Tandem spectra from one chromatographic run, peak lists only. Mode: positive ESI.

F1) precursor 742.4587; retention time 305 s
70.066 100
183.152 36
86.098 24
127.088 22
155.084 18
211.147 17
441.311 17
120.082 11
625.379 9
742.458 9
284.143 6
231.172 5
324.232 5
597.381 4
512.297 3
195.152 3
217.136 3
137.062 3

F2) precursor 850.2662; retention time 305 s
417.123 100
161.062 31
367.086 30
132.059 27
192.081 22
131.051 21
160.054 13
133.067 9
207.032 8
105.071 8
177.057 6
399.113 6
175.078 4
123.046 4
115.056 4
180.080 4
191.073 4
133.030 4

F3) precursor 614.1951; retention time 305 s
126.024 100
462.273 76
463.276 73
481.287 39
480.284 38
337.257 31
499.298 29
498.295 26
209.135 24
338.260 24
208.067 18
319.246 16
227.146 16
199.151 15
159.119 15
157.103 14
320.249 14
107.087 14

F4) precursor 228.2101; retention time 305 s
163.943 100
72.082 79
119.977 72
183.151 63
163.967 63
118.969 55
57.071 52
181.952 51
224.763 39
55.935 36

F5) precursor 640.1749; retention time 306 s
415.108 100
167.073 30
385.096 25
107.051 19
209.047 18
353.070 15
219.032 15
325.075 11
397.096 10
179.073 10
416.116 8
191.073 7
207.069 7
165.057 6
177.057 6
91.055 6
163.041 6
137.061 6

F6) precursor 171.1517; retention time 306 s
171.151 100
72.045 91
89.072 85
83.086 29
55.055 22
100.113 6
107.087 4
148.979 4
125.098 4
111.082 4
69.071 4
84.086 4
159.812 3
55.053 3

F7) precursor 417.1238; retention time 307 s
367.085 100
132.059 69
131.051 61
161.062 57
192.081 54
417.123 26
160.054 23
105.071 20
133.067 15
207.032 15
177.057 13
399.112 13
191.073 12
103.056 12
104.063 12
133.030 11
123.046 11
115.056 11

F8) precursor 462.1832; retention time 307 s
417.123 100
367.085 50
161.062 45
132.059 40
192.080 34
131.051 29
399.112 18
160.054 16
105.071 15
133.067 12
207.031 10
191.073 9
177.057 7
175.078 7
133.030 6
115.056 6
104.063 5
193.088 4

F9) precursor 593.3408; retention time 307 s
344.177 100
593.340 84
343.170 54
285.163 41
468.255 15
211.125 14
225.141 13
136.078 12
164.073 12
271.147 10
212.133 9
469.261 8
270.139 7
180.104 6
283.148 5
345.178 5
269.133 5
83.087 4

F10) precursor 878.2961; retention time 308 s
417.123 100
161.062 28
132.059 28
367.086 26
192.081 24
131.051 15
160.054 12
105.071 7
207.032 6
180.080 5
123.046 5
163.041 5
133.067 5
399.114 5
758.480 4
137.062 4
177.057 4
104.063 4

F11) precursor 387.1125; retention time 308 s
162.070 100
337.075 74
131.051 71
387.112 49
147.046 47
130.043 42
145.067 28
161.062 25
207.031 24
102.048 23
369.102 15
150.070 15
209.047 15
103.056 14
179.036 14
135.046 11
221.062 11
163.078 10

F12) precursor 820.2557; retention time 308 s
387.112 100
417.123 98
162.070 41
131.051 41
161.062 40
132.059 32
367.085 31
337.074 23
192.081 19
207.032 19
130.043 14
145.067 14
160.054 13
147.046 12
399.112 10
105.071 10
133.067 9
209.047 9

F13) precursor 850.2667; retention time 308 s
417.123 100
161.062 27
367.085 25
132.059 23
192.081 22
131.051 16
160.054 10
105.071 7
399.112 7
207.031 7
133.067 5
177.057 5
175.078 4
191.073 4
180.080 4
104.064 3
133.030 3
115.056 3

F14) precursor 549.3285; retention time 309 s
478.268 100
126.024 60
496.278 23
514.288 18
307.246 15
171.119 14
145.103 14
199.151 14
197.136 13
460.258 13
143.087 12
335.242 12
253.199 12
119.087 11
159.119 11
105.071 10
95.087 10
147.119 10

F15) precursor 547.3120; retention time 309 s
512.274 100
126.024 60
387.257 47
95.087 18
107.087 14
93.071 12
105.071 11
145.103 10
81.071 9
121.103 8
119.087 7
147.118 7
109.102 7
108.013 6
199.151 6
131.087 6
143.088 6
157.104 5

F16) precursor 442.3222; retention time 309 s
371.262 100
353.251 69
389.274 32
95.087 23
81.071 22
335.241 17
105.071 16
119.087 15
151.114 14
70.066 14
93.071 14
109.103 14
145.103 13
133.103 12
79.055 11
159.119 11
157.103 10
165.093 10

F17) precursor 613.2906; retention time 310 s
462.273 100
126.024 68
480.284 60
498.294 41
337.257 32
319.246 19
209.135 19
227.146 16
516.305 16
159.119 13
157.103 12
208.066 12
199.151 12
145.103 11
213.166 11
95.087 10
185.135 10
93.071 9

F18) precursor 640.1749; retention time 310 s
415.107 100
167.072 39
397.096 36
385.096 29
219.032 23
209.047 22
353.069 19
107.050 19
179.073 14
325.075 12
191.072 10
416.116 10
192.081 8
165.057 8
131.051 7
91.055 6
180.081 6
163.041 6

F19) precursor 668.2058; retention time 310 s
415.107 100
397.096 52
167.072 43
385.096 31
209.047 24
219.032 18
353.070 16
107.051 15
325.075 12
416.115 12
191.073 10
137.062 10
179.073 9
147.046 9
131.051 9
192.080 8
133.030 8
399.117 7

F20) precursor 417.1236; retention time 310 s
367.085 100
161.062 69
132.059 64
131.051 58
192.081 58
417.122 31
160.054 27
105.071 22
177.057 21
207.032 18
191.073 17
104.063 15
133.066 15
179.036 12
103.056 12
175.078 11
95.050 11
399.113 11

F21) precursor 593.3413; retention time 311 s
344.177 100
593.340 89
343.169 53
285.163 36
211.126 16
468.254 15
164.073 15
136.077 14
225.141 13
469.263 10
271.147 9
212.134 8
270.140 7
283.148 6
345.179 5
269.131 5
180.104 5
83.087 4

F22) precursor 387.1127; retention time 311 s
162.070 100
337.075 79
131.051 66
387.110 42
147.046 39
130.043 37
161.062 28
145.067 26
207.032 24
102.048 21
137.062 18
369.101 14
150.069 14
180.104 13
179.036 13
163.077 13
209.047 12
103.055 11

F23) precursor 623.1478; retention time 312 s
415.108 100
167.073 72
397.097 65
385.096 56
219.032 36
209.047 32
353.071 31
107.051 25
191.073 18
325.075 15
133.030 13
179.073 13
498.231 10
180.080 9
91.055 9
384.087 9
144.059 8
177.056 8

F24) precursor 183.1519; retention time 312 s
72.082 100
57.071 14
113.965 12
156.141 9
100.077 4
131.976 4
56.943 3
81.071 3
85.066 3
141.961 2
95.087 2
159.971 2
72.938 2
123.082 2
55.055 2
97.970 2
67.055 1
90.949 1

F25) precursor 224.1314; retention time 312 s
224.131 100
93.071 65
165.057 36
121.066 23
79.055 19
58.066 16
91.056 14
60.082 10
119.051 6
95.050 5
105.046 4
113.965 3
155.976 3
53.039 3
77.039 3
200.975 2
141.961 2
159.971 2

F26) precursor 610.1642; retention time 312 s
385.097 100
137.062 40
367.086 35
209.047 32
355.086 26
219.032 24
323.059 18
149.062 15
147.046 11
180.104 11
161.062 10
162.069 9
466.239 8
133.030 8
295.065 8
107.051 7
135.046 7
150.069 6

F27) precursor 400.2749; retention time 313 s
400.274 100
85.029 63
60.082 16
81.071 11
93.071 9
119.087 9
95.087 8
221.157 7
67.055 7
69.071 7
79.055 6
203.146 5
71.086 5
126.024 5
91.055 5
144.104 5
109.103 4
161.135 4

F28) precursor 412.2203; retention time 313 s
149.098 100
287.204 24
189.130 13
276.129 8
81.071 7
121.103 7
412.220 7
123.119 7
126.024 6
93.071 5
95.087 4
175.114 4
105.071 4
67.055 4
277.219 4
203.146 3
79.055 3
151.114 3

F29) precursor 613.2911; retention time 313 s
462.273 100
126.024 67
480.284 55
498.295 42
337.256 32
209.135 20
319.246 19
516.305 17
227.146 16
199.151 14
159.119 14
208.067 14
145.103 12
157.103 11
185.135 10
213.166 10
81.071 10
105.071 10

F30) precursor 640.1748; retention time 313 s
415.108 100
397.097 68
167.073 33
209.047 32
385.097 31
219.032 26
353.070 22
107.051 22
191.073 14
325.074 12
179.073 12
165.057 9
91.056 9
163.042 8
147.046 8
131.050 7
161.062 7
135.046 7

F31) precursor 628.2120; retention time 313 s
193.089 100
161.062 70
209.084 63
167.072 41
133.067 33
105.071 31
149.062 25
210.091 24
371.081 24
177.057 21
182.096 17
147.046 15
121.066 15
383.079 13
219.031 13
181.089 11
209.047 10
180.081 10

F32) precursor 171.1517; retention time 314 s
171.151 100
72.045 96
89.072 96
83.087 30
55.055 23
111.082 7
100.114 5
148.979 5
125.098 4
130.969 4
65.040 3
50.043 3

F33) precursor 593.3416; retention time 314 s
344.177 100
593.340 77
343.169 51
285.163 33
468.255 13
211.126 12
164.073 12
271.147 12
225.141 11
136.078 11
469.261 9
212.134 9
270.139 7
180.104 6
283.147 5
269.132 4
345.179 4
83.087 4

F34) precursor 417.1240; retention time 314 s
367.086 100
131.051 74
161.062 67
132.059 65
167.073 53
192.081 49
181.052 32
177.057 31
105.071 29
191.073 23
160.054 23
207.032 20
133.066 20
69.071 16
175.077 15
123.045 15
179.036 13
133.030 13

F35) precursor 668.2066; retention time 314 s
415.108 100
397.096 74
167.072 34
209.047 31
385.097 29
219.033 24
353.070 22
107.051 18
179.072 12
325.076 12
191.073 11
147.046 11
163.041 10
165.057 9
193.090 8
180.080 8
137.062 8
207.031 7

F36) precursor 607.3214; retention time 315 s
180.104 100
303.174 57
124.077 18
138.093 9
359.163 7
164.073 7
482.235 6
120.082 6
317.153 5
303.140 4
331.169 4
96.082 3
301.158 3
343.170 2
136.114 2
321.009 2
92.912 2
143.151 2

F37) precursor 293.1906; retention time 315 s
168.104 100
108.082 77
150.093 17
83.087 12
293.188 11
95.050 10
55.055 9
126.093 9
275.204 7
275.178 7
79.055 6
122.098 6
91.055 5
95.087 5
107.087 4
151.114 4
149.098 4
81.071 4

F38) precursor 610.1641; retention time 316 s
385.097 100
137.061 45
209.047 40
367.085 36
355.086 32
219.031 24
180.105 23
591.324 20
323.059 19
161.062 18
466.240 15
149.062 14
340.065 10
150.070 10
344.175 9
303.175 9
133.030 8
295.063 8

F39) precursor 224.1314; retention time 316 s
224.131 100
93.071 80
165.057 41
121.066 26
79.055 24
91.055 21
58.066 17
60.082 9
119.051 9
95.050 6
113.965 5
105.046 5
155.977 3
200.975 3
77.040 2
103.056 2
159.970 2
141.961 2

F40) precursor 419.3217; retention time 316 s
71.087 100
149.025 87
57.071 56
85.102 51
127.150 9
295.144 6
167.073 5
409.402 5
286.277 5
121.030 5
329.652 4
219.772 4

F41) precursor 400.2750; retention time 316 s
400.274 100
85.030 57
60.082 15
81.071 12
69.071 10
119.087 9
95.087 9
79.055 7
67.055 7
93.071 7
91.055 7
135.119 5
221.156 5
55.055 5
107.087 4
144.104 4
323.189 4
153.129 4

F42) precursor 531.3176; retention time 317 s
126.024 100
478.269 55
496.279 38
353.251 15
335.241 15
460.257 14
159.119 12
105.071 11
133.103 11
514.284 9
81.071 9
93.071 8
95.087 8
108.013 8
119.087 8
197.136 7
414.502 7
428.442 7

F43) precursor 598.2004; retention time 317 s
131.051 100
163.077 74
103.056 28
137.062 17
147.046 10
124.053 6
133.030 6
219.031 6
135.045 5
383.080 5
371.081 5
180.081 5
149.061 5
161.063 5
119.051 4
165.057 4
91.055 4
464.283 4

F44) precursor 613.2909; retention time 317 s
462.273 100
126.024 65
480.284 58
498.294 40
337.257 31
209.135 22
516.305 19
319.246 18
227.146 16
159.119 13
208.066 13
199.151 12
145.103 10
213.166 10
105.071 10
185.135 10
81.071 10
157.104 9

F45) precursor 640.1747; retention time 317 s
415.107 100
397.096 61
167.072 35
209.047 32
219.032 29
385.098 26
107.051 21
353.070 18
325.074 12
179.072 11
165.057 10
133.030 10
191.073 9
180.080 8
413.055 8
163.042 7
137.061 7
147.046 7

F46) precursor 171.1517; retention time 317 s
72.045 100
171.151 94
89.072 73
83.087 32
55.055 25
111.082 11
125.098 9
100.113 6
109.103 6
107.087 5
93.071 5
148.980 4
153.973 3
81.071 3

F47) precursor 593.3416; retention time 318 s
344.177 100
593.340 87
343.169 56
285.163 38
211.125 18
468.256 15
164.073 15
136.078 14
225.141 14
271.147 11
212.134 10
469.262 9
180.105 7
270.140 6
283.147 5
83.086 5
345.177 5
269.132 4

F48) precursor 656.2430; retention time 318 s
193.089 100
209.084 59
161.062 59
167.072 37
133.066 29
210.091 24
105.071 24
149.062 19
121.066 16
182.096 15
177.057 13
403.110 12
106.043 11
611.185 10
427.108 10
180.080 9
147.046 9
383.078 8

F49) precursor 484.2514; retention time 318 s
359.165 100
331.169 30
152.072 27
271.147 26
166.089 21
180.104 19
303.174 13
110.061 12
198.118 7
299.142 7
108.082 6
194.083 6
107.087 5
137.062 5
164.073 5
484.247 5
253.137 5
197.110 4

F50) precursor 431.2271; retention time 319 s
151.077 100
126.024 32
414.200 18
191.109 15
289.183 13
95.087 7
123.082 7
271.172 6
67.055 5
69.071 5
177.093 5
81.071 4
396.190 4
123.118 4
159.119 4
276.129 4
109.102 4
105.071 4

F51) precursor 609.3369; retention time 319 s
180.104 100
303.174 45
124.077 23
591.323 10
385.095 8
466.241 8
484.249 6
367.085 6
96.082 5
137.062 5
138.093 4
164.073 4
120.082 4
317.154 3
467.247 3
209.047 3
287.142 3
136.077 3

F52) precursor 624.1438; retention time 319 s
399.077 100
607.115 81
209.047 75
383.080 70
153.057 67
219.032 66
371.080 65
382.072 45
400.082 41
193.052 41
163.041 33
133.030 29
151.041 27
176.049 26
311.059 26
149.025 24
339.055 20
147.046 19

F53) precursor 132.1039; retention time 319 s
86.098 100
88.005 19
89.003 12
69.071 6
97.011 6
98.009 5
115.966 3
117.961 1
132.103 1

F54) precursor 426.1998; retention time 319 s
165.093 100
301.184 30
426.200 24
203.109 23
283.173 12
126.024 11
149.098 11
137.098 10
109.103 9
189.093 9
208.066 9
93.071 7
177.093 6
55.055 6
67.055 5
205.125 5
119.087 5
97.102 5

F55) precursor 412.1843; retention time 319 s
151.077 100
189.093 58
287.168 41
149.098 33
177.094 28
269.157 26
126.024 25
191.109 19
95.087 18
81.071 18
259.172 18
67.055 14
412.185 13
109.103 13
93.071 11
287.109 11
287.203 11
175.078 10

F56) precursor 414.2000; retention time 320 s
151.077 100
126.024 33
191.109 17
289.183 10
123.082 10
271.173 8
95.087 8
69.071 6
264.130 5
276.130 5
177.093 4
81.071 3
414.198 3
123.118 3
67.055 3
203.109 2
222.082 2
396.192 2

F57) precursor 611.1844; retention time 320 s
180.104 100
303.174 40
193.089 28
161.062 25
167.072 18
209.084 18
124.077 16
177.057 15
149.062 13
133.067 12
210.091 11
147.046 10
105.071 10
371.081 9
383.078 9
181.107 8
182.097 7
209.048 7

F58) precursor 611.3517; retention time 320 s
180.104 100
303.174 44
193.088 34
161.062 30
167.072 22
209.083 21
124.077 18
177.057 16
149.062 15
133.066 12
210.091 12
105.071 11
383.081 11
371.080 10
147.046 9
209.047 9
192.081 9
180.081 8

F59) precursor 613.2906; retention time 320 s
462.273 100
126.024 75
480.283 56
498.294 42
337.257 39
209.135 25
319.246 22
227.146 18
516.306 17
208.066 14
199.151 14
159.119 13
213.167 13
157.103 13
145.103 12
105.071 12
107.087 11
81.071 10

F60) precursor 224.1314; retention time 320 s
224.131 100
93.071 71
165.057 42
79.055 26
121.066 24
91.055 18
58.066 13
60.082 9
119.051 9
95.050 4
105.046 4
200.974 4
155.977 3
113.965 3
53.039 3
77.039 2
131.975 2
114.950 2

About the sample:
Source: Mus musculus
Acquired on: Q Exactive
Dataset: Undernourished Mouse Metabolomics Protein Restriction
